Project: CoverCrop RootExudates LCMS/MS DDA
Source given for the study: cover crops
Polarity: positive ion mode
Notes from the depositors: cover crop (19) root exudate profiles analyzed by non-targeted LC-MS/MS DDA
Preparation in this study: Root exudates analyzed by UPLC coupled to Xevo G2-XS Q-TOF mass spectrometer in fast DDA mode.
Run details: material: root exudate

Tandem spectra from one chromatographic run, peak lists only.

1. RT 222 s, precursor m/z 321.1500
| mz | Relative |
| :-: | :-: |
| 98.102 | 13 |
| 100.114 | 21 |
| 131.058 | 25 |
| 162.087 | 13 |
| 204.110 | 15 |
| 211.074 | 24 |
| 215.063 | 17 |
| 229.091 | 100 |
| 234.156 | 18 |
| 239.123 | 15 |

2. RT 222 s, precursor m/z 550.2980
| mz | Relative |
| :-: | :-: |
| 325.229 | 65 |
| 329.095 | 76 |
| 369.168 | 47 |
| 378.193 | 98 |
| 393.254 | 54 |
| 405.248 | 100 |
| 471.245 | 43 |
| 505.227 | 69 |
| 509.072 | 46 |
| 532.202 | 58 |

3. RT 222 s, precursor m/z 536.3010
| mz | Relative |
| :-: | :-: |
| 249.130 | 10 |
| 267.119 | 7 |
| 407.804 | 6 |
| 433.262 | 100 |
| 433.281 | 21 |
| 434.256 | 21 |
| 434.274 | 19 |
| 490.990 | 8 |
| 506.166 | 7 |
| 507.350 | 8 |

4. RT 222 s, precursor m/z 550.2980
| mz | Relative |
| :-: | :-: |
| 158.078 | 47 |
| 199.201 | 70 |
| 229.129 | 70 |
| 297.014 | 49 |
| 314.109 | 47 |
| 321.085 | 57 |
| 407.233 | 42 |
| 423.079 | 44 |
| 514.126 | 44 |
| 516.156 | 100 |

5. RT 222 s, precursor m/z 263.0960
| mz | Relative |
| :-: | :-: |
| 104.050 | 10 |
| 132.044 | 100 |
| 132.056 | 21 |
| 133.033 | 19 |
| 164.069 | 24 |
| 181.109 | 23 |
| 202.159 | 11 |
| 207.073 | 11 |
| 234.154 | 24 |
| 246.124 | 11 |

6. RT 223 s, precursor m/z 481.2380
| mz | Relative |
| :-: | :-: |
| 136.069 | 57 |
| 141.074 | 55 |
| 265.093 | 74 |
| 295.132 | 54 |
| 337.216 | 57 |
| 374.065 | 100 |
| 421.259 | 72 |
| 435.133 | 53 |
| 461.161 | 58 |
| 464.209 | 81 |

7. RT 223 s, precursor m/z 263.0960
| mz | Relative |
| :-: | :-: |
| 81.072 | 9 |
| 91.055 | 10 |
| 104.049 | 16 |
| 104.053 | 9 |
| 132.045 | 100 |
| 133.035 | 9 |
| 158.042 | 11 |
| 164.071 | 23 |
| 165.057 | 11 |
| 216.140 | 10 |

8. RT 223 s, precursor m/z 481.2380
| mz | Relative |
| :-: | :-: |
| 137.068 | 72 |
| 185.104 | 100 |
| 207.115 | 68 |
| 213.120 | 77 |
| 244.072 | 77 |
| 265.015 | 69 |
| 297.148 | 65 |
| 350.203 | 64 |
| 455.215 | 77 |
| 466.284 | 75 |

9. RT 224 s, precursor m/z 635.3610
| mz | Relative |
| :-: | :-: |
| 209.111 | 20 |
| 421.770 | 28 |
| 459.215 | 20 |
| 469.265 | 31 |
| 535.356 | 100 |
| 535.378 | 25 |
| 577.350 | 26 |
| 618.283 | 21 |
| 618.354 | 19 |
| 619.326 | 30 |

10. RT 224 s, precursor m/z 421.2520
| mz | Relative |
| :-: | :-: |
| 139.082 | 14 |
| 162.093 | 16 |
| 200.071 | 18 |
| 221.045 | 21 |
| 230.124 | 15 |
| 261.122 | 18 |
| 272.133 | 24 |
| 393.210 | 16 |
| 404.161 | 14 |
| 421.254 | 100 |

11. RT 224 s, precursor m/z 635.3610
| mz | Relative |
| :-: | :-: |
| 121.050 | 53 |
| 296.206 | 39 |
| 344.193 | 44 |
| 372.686 | 48 |
| 374.185 | 42 |
| 486.784 | 39 |
| 489.251 | 39 |
| 535.351 | 100 |
| 536.360 | 48 |
| 591.222 | 40 |

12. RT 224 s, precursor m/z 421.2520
| mz | Relative |
| :-: | :-: |
| 81.068 | 100 |
| 134.066 | 72 |
| 227.176 | 77 |
| 228.132 | 67 |
| 255.074 | 62 |
| 325.108 | 80 |
| 356.205 | 81 |
| 403.224 | 71 |
| 403.255 | 75 |
| 404.176 | 86 |

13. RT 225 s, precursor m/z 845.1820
| mz | Relative |
| :-: | :-: |
| 530.249 | 15 |
| 576.271 | 14 |
| 642.822 | 17 |
| 737.674 | 14 |
| 815.155 | 29 |
| 818.783 | 23 |
| 820.211 | 14 |
| 827.384 | 24 |
| 842.173 | 16 |
| 845.183 | 100 |

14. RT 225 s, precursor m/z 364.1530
| mz | Relative |
| :-: | :-: |
| 120.083 | 29 |
| 122.034 | 24 |
| 138.050 | 24 |
| 171.109 | 18 |
| 195.075 | 100 |
| 221.128 | 18 |
| 237.117 | 63 |
| 246.178 | 24 |
| 301.190 | 19 |
| 334.177 | 71 |

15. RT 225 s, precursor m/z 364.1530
| mz | Relative |
| :-: | :-: |
| 72.080 | 21 |
| 85.041 | 20 |
| 120.081 | 25 |
| 172.092 | 32 |
| 195.077 | 100 |
| 237.121 | 52 |
| 334.175 | 65 |
| 334.189 | 40 |
| 346.269 | 17 |
| 348.240 | 19 |

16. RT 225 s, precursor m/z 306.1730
| mz | Relative |
| :-: | :-: |
| 105.075 | 27 |
| 119.092 | 23 |
| 121.093 | 17 |
| 138.103 | 15 |
| 143.089 | 21 |
| 147.085 | 15 |
| 161.097 | 100 |
| 162.107 | 25 |
| 252.114 | 23 |
| 302.223 | 19 |

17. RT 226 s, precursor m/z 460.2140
| mz | Relative |
| :-: | :-: |
| 103.041 | 100 |
| 103.047 | 21 |
| 133.088 | 64 |
| 147.063 | 18 |
| 299.180 | 16 |
| 339.146 | 16 |
| 358.106 | 23 |
| 407.264 | 18 |
| 443.306 | 19 |
| 444.183 | 22 |

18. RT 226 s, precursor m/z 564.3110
| mz | Relative |
| :-: | :-: |
| 145.061 | 29 |
| 173.045 | 27 |
| 379.085 | 23 |
| 397.090 | 46 |
| 427.111 | 43 |
| 433.112 | 27 |
| 493.114 | 28 |
| 520.351 | 100 |
| 521.354 | 46 |
| 547.270 | 25 |

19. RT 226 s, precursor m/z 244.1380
| mz | Relative |
| :-: | :-: |
| 126.019 | 45 |
| 145.017 | 50 |
| 145.110 | 54 |
| 147.100 | 45 |
| 158.093 | 48 |
| 173.120 | 53 |
| 174.099 | 100 |
| 227.121 | 53 |
| 229.147 | 99 |
| 230.123 | 73 |

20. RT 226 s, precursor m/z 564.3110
| mz | Relative |
| :-: | :-: |
| 89.063 | 39 |
| 264.061 | 36 |
| 391.087 | 75 |
| 427.102 | 36 |
| 427.118 | 44 |
| 493.113 | 34 |
| 518.304 | 32 |
| 520.349 | 65 |
| 521.333 | 34 |
| 564.305 | 100 |

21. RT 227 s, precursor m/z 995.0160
| mz | Relative |
| :-: | :-: |
| 140.072 | 39 |
| 503.707 | 49 |
| 741.809 | 43 |
| 832.040 | 51 |
| 832.727 | 100 |
| 899.954 | 40 |
| 900.746 | 90 |
| 935.432 | 39 |
| 967.109 | 40 |
| 990.942 | 48 |

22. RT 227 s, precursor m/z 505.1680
| mz | Relative |
| :-: | :-: |
| 112.116 | 18 |
| 169.134 | 18 |
| 187.987 | 25 |
| 199.111 | 18 |
| 280.073 | 21 |
| 314.921 | 39 |
| 446.269 | 100 |
| 463.237 | 19 |
| 487.247 | 22 |
| 489.265 | 21 |

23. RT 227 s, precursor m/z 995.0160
| mz | Relative |
| :-: | :-: |
| 741.318 | 51 |
| 742.826 | 42 |
| 871.910 | 61 |
| 934.702 | 46 |
| 938.196 | 49 |
| 955.389 | 72 |
| 983.649 | 42 |
| 984.472 | 56 |
| 990.497 | 100 |
| 991.306 | 47 |

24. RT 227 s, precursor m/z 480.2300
| mz | Relative |
| :-: | :-: |
| 137.052 | 41 |
| 156.073 | 31 |
| 297.256 | 39 |
| 394.113 | 41 |
| 423.153 | 37 |
| 435.231 | 48 |
| 436.224 | 100 |
| 462.225 | 50 |
| 462.255 | 37 |
| 480.225 | 76 |

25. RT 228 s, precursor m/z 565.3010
| mz | Relative |
| :-: | :-: |
| 229.119 | 64 |
| 350.227 | 44 |
| 389.730 | 46 |
| 467.208 | 75 |
| 476.170 | 68 |
| 521.354 | 100 |
| 522.259 | 68 |
| 548.075 | 47 |
| 548.288 | 52 |
| 549.300 | 58 |

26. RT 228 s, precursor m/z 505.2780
| mz | Relative |
| :-: | :-: |
| 70.066 | 27 |
| 208.180 | 27 |
| 209.135 | 30 |
| 329.158 | 67 |
| 337.102 | 27 |
| 343.141 | 100 |
| 362.128 | 31 |
| 385.131 | 43 |
| 401.159 | 37 |
| 446.269 | 53 |

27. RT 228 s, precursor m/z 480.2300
| mz | Relative |
| :-: | :-: |
| 129.106 | 38 |
| 196.137 | 39 |
| 298.264 | 43 |
| 393.062 | 63 |
| 393.997 | 43 |
| 396.243 | 46 |
| 398.211 | 43 |
| 423.180 | 43 |
| 436.241 | 100 |
| 437.236 | 61 |

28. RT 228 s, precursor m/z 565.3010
| mz | Relative |
| :-: | :-: |
| 88.045 | 100 |
| 273.053 | 78 |
| 325.073 | 57 |
| 334.068 | 73 |
| 363.273 | 53 |
| 379.194 | 67 |
| 506.293 | 57 |
| 511.207 | 65 |
| 521.350 | 99 |
| 524.057 | 61 |

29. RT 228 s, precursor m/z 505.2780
| mz | Relative |
| :-: | :-: |
| 56.054 | 48 |
| 116.083 | 40 |
| 233.150 | 42 |
| 318.143 | 58 |
| 325.123 | 39 |
| 343.123 | 58 |
| 343.137 | 91 |
| 437.238 | 41 |
| 446.254 | 100 |
| 487.269 | 40 |

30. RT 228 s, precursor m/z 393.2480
| mz | Relative |
| :-: | :-: |
| 86.099 | 91 |
| 100.084 | 83 |
| 199.122 | 86 |
| 202.125 | 80 |
| 229.125 | 85 |
| 235.114 | 100 |
| 251.159 | 81 |
| 265.166 | 98 |
| 290.102 | 90 |
| 335.246 | 74 |
